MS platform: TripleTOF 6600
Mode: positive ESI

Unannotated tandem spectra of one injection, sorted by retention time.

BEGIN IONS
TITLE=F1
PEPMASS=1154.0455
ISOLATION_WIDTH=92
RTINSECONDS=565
120.0772 70
780.3353 49
783.4494 49
802.4552 60
811.4753 49
825.5401 75
926.3794 76
928.4698 100
928.5853 59
947.4633 53
955.4122 45
966.4175 72
974.5617 48
991.5250 46
994.4635 46
997.4798 94
1037.4611 47
1185.6575 60
END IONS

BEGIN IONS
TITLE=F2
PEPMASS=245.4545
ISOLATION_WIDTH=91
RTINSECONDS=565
141.9562 25
149.0199 31
182.9584 45
205.0833 24
207.0305 23
208.9429 21
214.9153 26
217.1026 28
223.0607 51
223.9844 33
230.8882 25
239.0854 22
246.8586 54
269.9560 100
271.9533 95
273.9533 21
279.1561 46
281.0470 31
END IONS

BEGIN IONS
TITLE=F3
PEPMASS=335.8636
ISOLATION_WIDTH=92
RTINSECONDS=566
214.9137 8
236.8292 9
246.8590 12
258.8618 11
272.8747 10
277.8567 10
281.0472 100
282.0491 26
283.0460 19
287.8863 8
297.0795 64
298.0808 21
299.0611 23
301.1401 50
308.0849 14
313.9034 20
355.0685 8
371.0926 8
END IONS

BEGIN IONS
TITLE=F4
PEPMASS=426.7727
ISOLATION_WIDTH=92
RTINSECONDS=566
318.7904 51
355.7621 31
363.7852 31
367.8004 47
371.7872 40
385.8051 34
399.3424 32
404.7906 61
413.8037 47
417.7996 31
430.8856 45
441.8012 65
442.8025 48
445.1282 42
445.7934 78
449.7864 100
449.8259 39
453.7889 37
END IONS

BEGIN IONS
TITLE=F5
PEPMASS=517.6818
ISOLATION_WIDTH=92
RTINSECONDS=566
371.7888 28
372.7913 12
404.7898 12
439.8074 15
441.7999 100
442.7997 42
443.8006 30
445.7919 84
446.7955 26
447.7910 12
449.7856 27
450.7881 8
459.8127 14
461.8085 8
463.8021 11
467.7905 7
482.8218 8
486.8223 10
END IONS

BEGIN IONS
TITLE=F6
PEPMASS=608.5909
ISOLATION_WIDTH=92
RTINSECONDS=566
157.1309 100
159.0883 45
185.1246 82
355.0651 40
441.8072 31
479.7326 27
487.6311 31
505.2565 33
509.6959 26
568.6564 24
597.3065 24
739.3574 30
802.8932 39
803.3875 45
803.8912 43
877.4219 59
878.4208 26
1106.5240 27
END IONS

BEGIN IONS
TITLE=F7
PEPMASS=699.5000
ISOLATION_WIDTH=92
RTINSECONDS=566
205.0963 38
292.1248 92
296.1220 29
308.1202 100
336.1136 92
423.2196 44
483.1840 32
484.1819 36
506.2635 36
548.6644 39
602.8018 30
645.4671 36
692.3695 36
718.2954 36
914.4643 32
936.4426 44
1088.4956 31
1105.5259 29
END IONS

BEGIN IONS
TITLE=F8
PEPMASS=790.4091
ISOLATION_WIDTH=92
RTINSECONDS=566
517.7288 44
576.6026 46
593.6646 69
640.5775 45
654.5967 47
658.6359 53
665.3499 50
666.5431 48
671.6188 46
673.5477 42
692.5869 56
694.6281 49
696.6032 47
704.6493 43
790.4134 50
795.4008 100
796.4106 48
801.4219 59
END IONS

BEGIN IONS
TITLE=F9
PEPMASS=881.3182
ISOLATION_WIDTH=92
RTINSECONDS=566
189.0822 51
500.2431 88
672.6835 69
741.3794 55
741.4275 61
743.4097 50
752.0551 50
765.4581 50
791.6925 51
828.4095 65
878.4214 54
908.4598 59
912.2501 53
919.4437 100
921.4835 66
1106.5535 65
1128.5293 57
1176.5610 53
END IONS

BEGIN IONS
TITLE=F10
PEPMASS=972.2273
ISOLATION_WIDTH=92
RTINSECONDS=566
725.5671 72
755.4123 57
756.5108 57
766.3913 69
766.5903 74
776.5112 52
776.5693 81
796.3416 52
799.9747 53
812.5413 100
813.5851 59
832.5961 77
904.4958 62
926.4533 63
949.4896 70
961.4973 58
1087.5427 61
1103.5189 69
END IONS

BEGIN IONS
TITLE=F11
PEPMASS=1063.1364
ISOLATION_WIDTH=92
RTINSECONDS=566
623.3409 80
786.5619 58
799.4724 58
816.3996 59
826.4339 92
836.5377 66
844.5873 60
850.5607 100
856.4319 60
870.3963 61
885.2800 82
890.5486 82
893.4133 61
915.3896 55
936.2616 63
938.4582 91
985.5371 57
991.5162 65
END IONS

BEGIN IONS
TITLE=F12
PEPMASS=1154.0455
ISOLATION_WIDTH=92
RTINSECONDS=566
741.3873 67
847.3571 82
854.4206 82
866.3737 69
866.4573 83
883.3254 90
919.4413 64
934.4999 100
942.5848 65
945.3981 72
945.8818 65
963.3857 65
969.4893 65
972.5286 95
990.5038 66
1000.4217 67
1024.3845 67
1176.5518 68
END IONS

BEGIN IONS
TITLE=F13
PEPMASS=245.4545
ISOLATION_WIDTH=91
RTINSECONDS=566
141.9559 29
149.0205 24
182.9589 55
205.0844 22
207.0296 23
214.9131 23
217.1040 25
223.0618 58
223.9848 42
230.8859 28
239.0857 29
246.8595 59
269.9546 100
271.9538 88
273.9502 25
279.1539 35
281.0484 33
287.8829 21
END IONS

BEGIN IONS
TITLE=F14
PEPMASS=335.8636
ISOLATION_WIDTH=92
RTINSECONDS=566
236.8299 8
246.8582 12
272.8764 8
277.8590 7
281.0462 100
282.0506 25
283.0487 11
287.8878 7
297.0789 56
298.0823 17
299.0683 21
301.1387 46
302.1394 8
308.0840 12
313.9009 12
318.8845 7
355.0656 9
371.0972 8
END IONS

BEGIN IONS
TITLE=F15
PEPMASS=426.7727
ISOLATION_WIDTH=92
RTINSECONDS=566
130.0602 35
157.1308 38
318.7892 75
369.7991 36
371.7907 41
379.7821 40
392.8074 36
393.2957 38
398.7643 40
399.3412 41
404.7942 46
410.8304 46
430.8875 45
441.7967 79
445.7957 54
449.7863 100
453.7733 35
467.7929 38
END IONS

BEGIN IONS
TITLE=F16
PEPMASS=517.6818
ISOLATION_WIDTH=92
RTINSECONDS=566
367.7985 8
371.7906 27
404.7914 16
417.8005 8
439.8028 11
441.7978 100
442.7980 41
443.7981 32
445.7932 99
446.7921 29
447.7933 20
449.7862 49
450.7909 10
459.8077 21
463.7971 11
482.8239 15
483.8279 9
486.8182 13
END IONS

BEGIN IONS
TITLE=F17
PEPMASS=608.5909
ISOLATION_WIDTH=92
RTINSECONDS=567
157.1309 100
159.0889 28
185.1259 65
300.1599 16
314.1696 17
316.1264 17
505.2602 17
691.3386 22
738.3657 37
802.8939 29
803.3884 46
803.8845 24
804.3920 16
877.4110 33
878.4276 16
1105.5195 23
1176.5563 25
1177.5667 23
END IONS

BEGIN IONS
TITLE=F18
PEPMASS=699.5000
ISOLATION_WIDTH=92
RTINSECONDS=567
120.0812 32
159.0915 31
188.0664 34
205.0967 53
292.1287 99
308.1205 100
336.1150 87
483.1853 51
546.6133 35
554.7336 32
558.6511 33
644.6729 42
688.3586 33
693.3770 38
710.3635 57
918.4575 85
936.4390 48
1066.5582 42
END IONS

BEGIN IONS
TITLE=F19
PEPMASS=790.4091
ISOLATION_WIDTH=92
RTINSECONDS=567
578.6444 63
598.5641 72
617.5320 76
658.5573 67
669.6577 56
671.6581 99
674.6660 88
683.5402 57
698.6880 92
713.5978 87
718.5904 58
726.4896 59
740.4774 56
758.3958 72
779.3565 73
803.3996 77
842.4676 57
878.4500 100
END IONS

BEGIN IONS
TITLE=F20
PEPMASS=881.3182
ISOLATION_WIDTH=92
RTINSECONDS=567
156.0737 46
159.0882 67
185.1243 50
189.0851 49
314.1714 64
710.3459 59
741.3898 100
763.5496 50
877.4380 67
894.9396 61
895.4473 71
897.4599 52
917.4203 56
921.4883 50
942.4543 52
1176.5446 60
1177.5631 50
1198.5328 52
END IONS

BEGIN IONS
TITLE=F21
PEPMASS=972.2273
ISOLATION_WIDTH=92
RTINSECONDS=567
706.5873 45
710.6421 47
728.7170 45
737.4501 46
759.4346 54
768.3002 52
770.4583 47
812.6506 58
817.5448 64
820.9053 53
853.3474 71
869.5381 71
893.3790 45
898.4296 45
914.3659 62
929.9182 57
932.4210 51
938.3903 100
END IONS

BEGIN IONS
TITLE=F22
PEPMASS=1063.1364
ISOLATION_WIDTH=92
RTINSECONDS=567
120.0794 49
263.1359 80
799.3838 45
824.7283 46
837.6136 67
871.4918 47
877.3972 73
878.5226 55
880.4426 50
896.5195 48
897.4766 72
899.2780 42
907.5239 48
908.4464 64
934.4866 100
949.4846 54
952.5617 44
1047.5110 43
END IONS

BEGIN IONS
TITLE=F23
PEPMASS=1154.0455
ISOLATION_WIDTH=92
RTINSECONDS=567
500.2458 41
857.4427 59
860.4265 42
903.4796 54
938.5309 42
942.4529 62
946.3858 48
959.4964 56
986.4233 49
1008.5779 45
1097.5455 39
1173.6371 40
1175.5508 53
1176.5498 86
1176.5822 40
1177.5764 100
1178.5520 49
1185.5991 45
END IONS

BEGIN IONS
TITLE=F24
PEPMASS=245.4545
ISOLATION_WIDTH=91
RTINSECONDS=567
141.9556 29
149.0216 31
182.9590 46
205.0847 20
207.0284 25
214.9134 24
217.1037 29
223.0614 53
223.9871 45
230.8869 22
239.0840 21
246.8590 50
269.9547 100
271.9521 89
273.9496 21
279.1572 38
281.0474 30
287.8891 19
END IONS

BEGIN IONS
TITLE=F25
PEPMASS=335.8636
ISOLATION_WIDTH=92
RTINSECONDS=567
236.8309 11
246.8578 15
258.8650 13
272.8759 15
281.0490 100
282.0492 25
283.0465 18
297.0789 73
298.0826 17
299.0686 26
300.8719 13
301.1375 46
308.0884 15
313.9043 17
354.9273 9
355.0676 10
371.1027 11
371.3105 9
END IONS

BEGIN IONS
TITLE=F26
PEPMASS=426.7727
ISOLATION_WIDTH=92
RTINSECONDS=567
130.0618 39
157.1294 50
159.0890 44
185.1241 52
201.1188 47
275.2057 40
293.1739 37
314.1658 40
318.7876 39
363.7792 38
371.7904 58
441.7990 69
445.7909 74
449.2290 36
449.7882 100
457.7124 37
577.2534 38
612.7745 35
END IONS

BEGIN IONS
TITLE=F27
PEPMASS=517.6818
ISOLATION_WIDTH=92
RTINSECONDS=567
371.7923 30
372.7932 9
404.7868 12
413.8048 9
439.8025 16
441.7964 100
442.7962 35
443.7975 29
445.7913 92
446.7937 21
447.7902 15
449.7849 38
450.7845 8
459.8084 16
463.8015 11
482.8271 14
483.8229 7
486.8180 11
END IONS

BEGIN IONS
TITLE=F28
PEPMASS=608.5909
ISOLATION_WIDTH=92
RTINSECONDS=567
157.1299 100
159.0887 29
185.1243 64
275.2011 14
300.1555 16
314.1689 19
316.1287 15
596.9672 14
691.3318 26
738.3638 30
738.8724 15
802.8856 77
803.3871 32
803.4103 17
803.8907 24
877.4172 26
1105.5201 14
1176.5593 27
END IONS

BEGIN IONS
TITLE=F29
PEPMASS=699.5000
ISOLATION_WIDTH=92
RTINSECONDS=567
120.0778 32
188.0692 50
227.0977 44
263.1352 54
292.1246 66
308.1241 100
336.1247 46
423.2258 64
483.1797 34
518.7185 33
580.6317 37
596.5900 33
597.6376 39
645.6304 38
689.5456 36
710.3797 36
725.7968 45
914.4401 42
END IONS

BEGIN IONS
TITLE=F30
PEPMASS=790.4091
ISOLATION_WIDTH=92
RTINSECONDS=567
582.5422 63
620.5599 46
632.6663 58
637.6174 61
638.6235 52
646.5645 64
656.5338 81
689.6182 68
697.5516 49
713.5413 67
713.6372 74
716.5576 55
726.5632 65
779.3628 57
804.4146 100
817.4756 69
984.4237 47
1162.5226 57
END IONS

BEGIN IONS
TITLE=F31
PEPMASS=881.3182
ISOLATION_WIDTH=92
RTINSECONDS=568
157.1293 43
159.0876 41
314.1722 46
877.4214 93
878.4221 64
894.9286 44
894.9620 85
895.4559 100
895.9578 67
906.4267 56
907.9327 42
913.9410 43
914.9225 37
918.9344 40
919.4364 37
932.4862 40
1176.5853 85
1177.5614 48
END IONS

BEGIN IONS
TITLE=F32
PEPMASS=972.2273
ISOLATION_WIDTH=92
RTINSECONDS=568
714.3089 79
760.5104 91
774.4979 88
779.3541 66
786.4439 73
801.5357 100
822.6153 61
829.6539 61
833.4761 78
839.4232 82
855.3698 62
861.4836 73
864.4269 62
870.5073 63
929.8387 65
955.3951 66
966.4035 66
1022.5369 75
END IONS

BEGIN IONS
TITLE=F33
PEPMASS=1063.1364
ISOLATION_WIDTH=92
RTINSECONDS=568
187.1406 49
263.1393 76
764.4882 50
793.3423 51
844.3835 47
896.3973 59
897.3873 59
898.3557 54
931.3982 55
934.4258 60
949.4562 50
959.4883 100
963.4153 56
967.4560 70
972.4509 78
973.5460 70
1043.5464 70
1173.6500 77
END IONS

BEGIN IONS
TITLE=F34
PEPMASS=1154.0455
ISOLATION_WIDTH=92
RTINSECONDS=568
880.5292 57
928.6829 33
944.7146 33
953.4589 37
962.4913 33
969.4773 45
977.5904 52
1030.3252 35
1096.5426 44
1176.5391 76
1176.6022 33
1177.5613 100
1177.6040 33
1180.5435 49
1181.5907 37
1185.6714 56
1187.6860 37
1197.5459 37
END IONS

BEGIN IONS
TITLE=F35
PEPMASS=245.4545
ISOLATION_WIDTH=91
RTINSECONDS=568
141.9558 30
149.0206 37
182.9597 54
190.9340 19
205.0815 22
207.0285 23
208.9435 18
214.9151 23
217.1035 27
223.0620 53
223.9841 47
230.8859 30
246.8608 51
269.9564 100
271.9544 85
273.9552 20
279.1609 27
281.0509 29
END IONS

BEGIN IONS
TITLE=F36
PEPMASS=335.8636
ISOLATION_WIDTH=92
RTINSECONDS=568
246.8600 17
254.8695 7
258.8601 10
277.8561 14
281.0482 100
282.0483 29
283.0455 16
297.0783 76
298.0815 21
299.0683 28
300.8956 10
301.1384 50
308.0852 11
313.9027 22
318.8864 9
354.9290 8
355.0664 11
371.0961 9
END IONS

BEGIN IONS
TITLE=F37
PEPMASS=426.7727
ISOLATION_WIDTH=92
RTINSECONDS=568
130.0628 77
157.1320 99
159.0892 75
185.1277 100
201.1205 66
293.1660 54
314.1672 65
390.8105 50
399.3495 58
404.7882 53
413.8037 58
441.7973 70
445.7907 74
449.7846 99
505.2609 56
590.7819 65
612.7786 65
691.3335 75
END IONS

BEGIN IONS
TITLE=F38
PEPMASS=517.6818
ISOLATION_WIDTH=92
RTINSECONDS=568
371.7914 25
372.7870 8
404.7963 13
439.7990 15
441.7941 100
442.7951 33
443.8008 23
445.7914 81
446.7954 26
447.7853 8
449.7863 34
450.7871 9
453.7790 7
459.8080 12
463.8010 10
467.7959 7
482.8193 17
486.8172 10
END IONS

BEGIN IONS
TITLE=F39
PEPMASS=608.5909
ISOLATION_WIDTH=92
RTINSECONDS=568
157.1312 100
159.0878 25
185.1254 72
275.2043 15
300.1602 17
314.1669 19
316.1261 14
505.2582 19
597.2974 14
691.3368 25
738.3689 23
738.8674 15
802.8870 53
803.3837 50
803.8899 26
877.4182 25
1176.5549 32
1177.5636 18
END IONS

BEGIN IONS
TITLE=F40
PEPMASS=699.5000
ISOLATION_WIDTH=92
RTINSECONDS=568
205.0902 44
263.1345 100
292.1270 48
308.1270 48
336.1115 48
423.2234 33
526.6447 31
542.6261 36
566.6000 49
618.5712 34
622.7173 30
623.6628 32
630.7031 39
652.5573 32
672.3221 30
918.4559 50
919.3917 31
936.4305 43
END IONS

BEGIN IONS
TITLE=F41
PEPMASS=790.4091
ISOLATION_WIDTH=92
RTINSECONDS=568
187.1459 72
548.6363 73
591.6072 65
608.5270 93
609.5915 66
613.5467 100
634.6639 95
637.5701 95
641.6443 72
653.5825 69
654.1876 76
692.5995 99
737.5897 66
761.1400 67
779.3477 90
803.4080 76
955.8076 67
1124.5240 81
END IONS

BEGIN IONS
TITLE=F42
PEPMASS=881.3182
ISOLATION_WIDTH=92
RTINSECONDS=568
185.1262 35
314.1667 30
505.2561 51
691.3253 38
741.3951 33
779.3681 39
845.4495 36
878.4327 44
894.9496 100
895.4506 97
895.9539 44
916.9108 32
927.4669 29
933.4799 31
1105.5283 32
1106.5144 37
1176.5649 65
1176.6201 30
END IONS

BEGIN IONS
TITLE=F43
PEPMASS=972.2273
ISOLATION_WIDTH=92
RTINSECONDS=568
728.5856 83
759.6335 57
773.5450 100
800.5849 58
808.5539 76
836.5562 59
859.4387 84
871.3535 67
922.4611 62
922.9260 62
929.9078 81
931.4637 75
932.4056 88
933.4306 56
957.8645 79
962.5121 57
1151.3960 63
1192.4980 57
END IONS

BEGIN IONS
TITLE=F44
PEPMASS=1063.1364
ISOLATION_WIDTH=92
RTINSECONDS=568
120.0769 40
263.1339 60
283.1415 47
729.2604 37
788.6945 56
799.4250 43
826.3555 53
829.5195 55
858.3427 41
879.4430 46
894.4234 46
895.4275 41
919.3565 37
932.4672 40
955.4397 62
1027.4884 64
1036.4991 40
1173.6371 100
END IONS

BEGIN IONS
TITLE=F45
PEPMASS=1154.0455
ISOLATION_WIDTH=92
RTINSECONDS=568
201.1230 47
832.3736 52
840.4154 61
884.4820 60
901.4133 49
902.4121 58
907.3853 54
944.3335 46
992.4332 57
1040.4989 51
1120.4695 50
1158.5635 48
1162.5500 46
1176.5497 100
1177.5432 67
1177.5756 67
1180.5564 72
1192.6412 47
END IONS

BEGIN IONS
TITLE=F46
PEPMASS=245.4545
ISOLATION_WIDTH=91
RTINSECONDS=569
141.9559 24
149.0205 38
182.9586 48
205.0821 23
207.0292 23
214.9130 25
217.1026 24
223.0611 57
223.9846 39
230.8885 26
239.0872 20
246.8605 47
269.9558 100
271.9531 88
273.9509 20
279.1546 36
281.0480 25
287.8871 20
END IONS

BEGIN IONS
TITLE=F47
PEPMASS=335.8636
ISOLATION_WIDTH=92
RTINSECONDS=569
236.8293 8
246.8576 14
254.8654 8
272.8750 11
277.8575 12
281.0482 100
282.0478 27
283.0455 12
297.0800 74
298.0776 17
299.0697 25
300.8689 11
301.1389 48
308.0843 14
313.9011 19
318.8817 8
355.0678 10
371.0975 10
END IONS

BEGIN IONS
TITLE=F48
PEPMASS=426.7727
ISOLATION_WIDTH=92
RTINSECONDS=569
130.0635 36
157.1306 60
159.0892 45
185.1244 52
318.7876 41
371.7986 42
399.3407 32
404.7905 47
405.2412 38
413.7998 38
441.7964 62
445.7914 45
447.7924 32
449.7860 100
577.2537 40
612.7827 43
613.3243 39
691.3334 32
END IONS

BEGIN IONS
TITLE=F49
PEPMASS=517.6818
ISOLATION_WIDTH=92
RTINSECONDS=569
371.7919 29
372.7950 9
404.7900 13
413.8027 10
439.8058 15
441.7983 100
442.7968 45
443.7960 32
444.7960 10
445.7924 96
446.7918 26
447.7951 17
449.7827 34
450.7924 13
459.8046 16
463.7990 13
482.8232 16
486.8143 12
END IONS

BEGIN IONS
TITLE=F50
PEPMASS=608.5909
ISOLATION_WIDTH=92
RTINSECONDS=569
157.1301 100
159.0881 28
185.1256 72
272.1722 15
275.2060 16
314.1663 17
691.3315 24
738.3703 17
738.8655 15
802.8940 62
803.3923 45
803.8948 21
826.8760 15
877.4175 31
878.4153 16
1106.5256 17
1176.5737 27
1177.5660 17
END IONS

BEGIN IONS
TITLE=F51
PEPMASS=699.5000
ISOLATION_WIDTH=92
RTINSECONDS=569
205.0923 73
263.1388 100
292.1324 82
483.1907 76
510.1911 69
537.7092 68
554.7210 72
561.6433 82
569.6526 73
593.5775 66
610.5908 67
626.5930 73
675.5583 73
688.3645 74
689.1384 68
739.3704 77
1070.4817 71
1149.5531 66
END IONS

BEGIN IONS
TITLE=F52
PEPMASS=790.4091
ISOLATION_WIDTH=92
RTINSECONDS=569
525.6517 78
597.6610 77
598.6724 77
622.6689 88
641.5945 86
645.1834 87
647.6221 90
652.5618 74
653.5771 70
676.5128 75
679.6978 75
682.5594 75
695.6359 93
696.6666 97
724.4921 74
729.5984 85
740.5872 100
934.3574 72
END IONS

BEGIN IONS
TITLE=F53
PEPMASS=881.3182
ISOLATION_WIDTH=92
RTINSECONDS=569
120.0770 33
159.0924 33
455.2175 29
474.2287 50
752.6017 30
779.3765 50
845.4280 30
877.4021 43
878.4274 73
879.4709 30
894.9412 100
895.4515 62
906.4391 33
914.4292 34
916.4309 33
991.5095 35
1176.5609 78
1177.5532 35
END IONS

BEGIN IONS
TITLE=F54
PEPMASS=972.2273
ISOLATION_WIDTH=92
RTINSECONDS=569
741.5735 70
785.5842 60
797.5087 85
803.5225 67
816.4724 80
818.4031 55
827.6766 56
830.4829 56
837.5692 56
858.4374 57
861.5468 57
878.4587 70
881.4218 76
890.4927 58
949.3561 66
950.8669 60
953.9051 66
1108.5568 100
END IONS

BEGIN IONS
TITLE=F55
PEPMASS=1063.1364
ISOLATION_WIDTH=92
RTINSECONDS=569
120.0792 71
263.1334 82
484.2113 79
779.4008 67
795.3883 68
878.4298 82
884.5328 64
895.3425 68
899.4457 97
901.3686 65
901.4349 72
911.4218 72
914.2816 65
932.4670 73
932.5127 99
942.5359 66
1023.4167 69
1027.8469 100
END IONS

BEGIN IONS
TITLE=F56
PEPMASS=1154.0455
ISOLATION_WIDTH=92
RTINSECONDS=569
779.3596 54
816.8317 56
883.3950 64
896.4314 58
904.3792 97
911.5914 59
926.4241 53
956.4504 73
976.4771 88
981.3896 54
985.5031 75
987.3909 88
1006.4890 55
1038.3712 56
1176.5002 52
1176.5493 100
1177.5651 89
1186.6837 67
END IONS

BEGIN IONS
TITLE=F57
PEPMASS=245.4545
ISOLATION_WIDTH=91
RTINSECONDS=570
141.9565 23
149.0208 40
182.9590 59
190.9365 22
205.0836 29
207.0303 26
208.9447 21
214.9125 26
217.1024 37
223.0610 79
223.9850 43
230.8860 24
239.0879 23
246.8596 67
269.9546 100
271.9537 98
279.1559 58
281.0478 32
END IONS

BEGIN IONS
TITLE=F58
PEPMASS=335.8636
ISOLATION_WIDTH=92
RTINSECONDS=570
236.8294 8
246.8562 15
258.8643 7
272.8773 9
277.8558 8
281.0469 100
282.0482 28
283.0466 16
297.0788 68
298.0828 18
299.0546 8
299.0714 17
300.8828 13
301.1382 39
308.0862 12
313.9030 17
355.0647 9
371.0973 9
END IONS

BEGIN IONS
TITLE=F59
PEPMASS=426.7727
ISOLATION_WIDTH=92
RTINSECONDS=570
157.1319 30
185.1248 29
318.7858 37
363.7838 36
371.7922 32
388.8139 28
393.2980 33
403.7833 31
404.7914 44
406.7710 32
408.7859 28
413.8032 35
417.8088 37
428.7408 29
441.7966 58
442.7953 40
445.7936 65
449.7879 100
END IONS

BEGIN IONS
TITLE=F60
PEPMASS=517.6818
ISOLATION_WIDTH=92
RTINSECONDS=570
371.7911 24
404.7866 13
413.8014 7
439.8005 14
441.7982 100
442.7999 41
443.7948 28
445.7903 95
446.7985 24
447.7902 18
449.7870 39
453.7820 7
459.8036 10
460.8236 6
463.8031 16
482.8261 16
486.8189 9
487.8200 7
END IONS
